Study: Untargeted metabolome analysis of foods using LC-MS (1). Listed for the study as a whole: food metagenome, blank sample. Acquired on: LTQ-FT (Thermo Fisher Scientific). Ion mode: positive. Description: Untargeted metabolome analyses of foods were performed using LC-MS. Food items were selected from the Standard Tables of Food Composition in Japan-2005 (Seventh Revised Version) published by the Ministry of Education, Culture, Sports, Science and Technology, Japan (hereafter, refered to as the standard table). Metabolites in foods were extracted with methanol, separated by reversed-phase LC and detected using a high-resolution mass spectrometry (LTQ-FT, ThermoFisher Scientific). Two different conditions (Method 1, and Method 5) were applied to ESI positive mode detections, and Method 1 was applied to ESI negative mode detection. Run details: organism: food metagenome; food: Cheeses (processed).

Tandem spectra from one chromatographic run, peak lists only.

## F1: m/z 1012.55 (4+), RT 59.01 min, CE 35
848.970 36
1264.016 37
1272.856 43
1507.456 30
1892.194 60
1893.446 45
1916.208 45
1926.718 202
1942.478 66
1945.904 58
1979.361 999
1981.214 87
1983.599 66
1997.948 275

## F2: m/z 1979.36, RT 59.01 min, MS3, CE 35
1696.094 45
1836.219 82
1906.340 54
1939.676 47
1948.536 999
1968.243 62

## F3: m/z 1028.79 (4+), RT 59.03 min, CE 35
924.338 73
1140.738 146
1212.649 121
1921.183 738
1924.957 215
1946.233 301
1964.750 163
1966.149 73
1970.116 74
1990.036 196
1991.208 267
1992.608 232
1995.296 999
1999.429 504

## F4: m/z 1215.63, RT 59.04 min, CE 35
839.631 272
900.615 380
973.141 317
1052.639 723
1056.365 999
1057.162 320
1058.827 786
1091.527 866
1092.742 839
1094.945 248
1132.119 534
1133.190 320
1171.738 213
1188.698 405

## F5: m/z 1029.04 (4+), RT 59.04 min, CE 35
1870.654 316
1875.785 173
1926.154 114
1938.490 999
1960.720 153
1962.253 140
1963.501 234
1969.876 399
1976.898 260
1978.849 533
1984.864 359
1986.654 299
1987.947 422
1991.606 522

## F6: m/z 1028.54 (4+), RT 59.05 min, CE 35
991.423 283
1849.222 226
1873.263 549
1898.665 826
1907.703 397
1916.552 999
1936.274 271
1953.250 674
1961.116 531
1963.626 795
1967.605 441
1976.002 299
1984.540 536
1988.487 504

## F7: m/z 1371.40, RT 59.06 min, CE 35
548.622 742
756.586 407
810.367 857
811.818 265
921.251 266
961.443 288
1028.860 260
1175.609 999
1177.482 317
1206.964 435
1222.733 557
1223.719 847
1341.760 684
1357.092 373

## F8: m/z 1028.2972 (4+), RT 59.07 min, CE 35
579.425 92
1900.619 152
1922.746 128
1928.173 999
1932.476 108
1934.173 99
1941.533 526
1953.727 305
1956.704 348
1976.629 89
1978.827 229
1984.557 95
1990.191 85
1998.221 101

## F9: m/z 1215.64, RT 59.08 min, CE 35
838.707 284
867.823 214
888.632 269
900.025 326
973.579 663
1049.744 281
1055.868 999
1056.630 237
1059.747 229
1091.423 426
1092.365 338
1109.254 333
1132.130 619
1177.531 392

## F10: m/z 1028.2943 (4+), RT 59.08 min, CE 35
1938.010 34
1965.471 61
1975.553 999
1977.147 318
1982.385 61
1997.198 43

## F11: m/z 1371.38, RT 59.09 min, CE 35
466.430 215
545.498 380
783.550 222
1031.480 250
1057.312 425
1122.914 719
1177.127 926
1178.122 225
1205.621 918
1222.717 187
1223.784 999
1255.816 223
1352.960 591
1356.262 581

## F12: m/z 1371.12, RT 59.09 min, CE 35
585.142 499
783.858 239
811.523 437
987.497 249
1124.712 404
1176.910 259
1177.865 479
1204.463 614
1223.864 999
1247.259 947
1254.391 370
1297.319 413
1323.136 902
1335.876 436
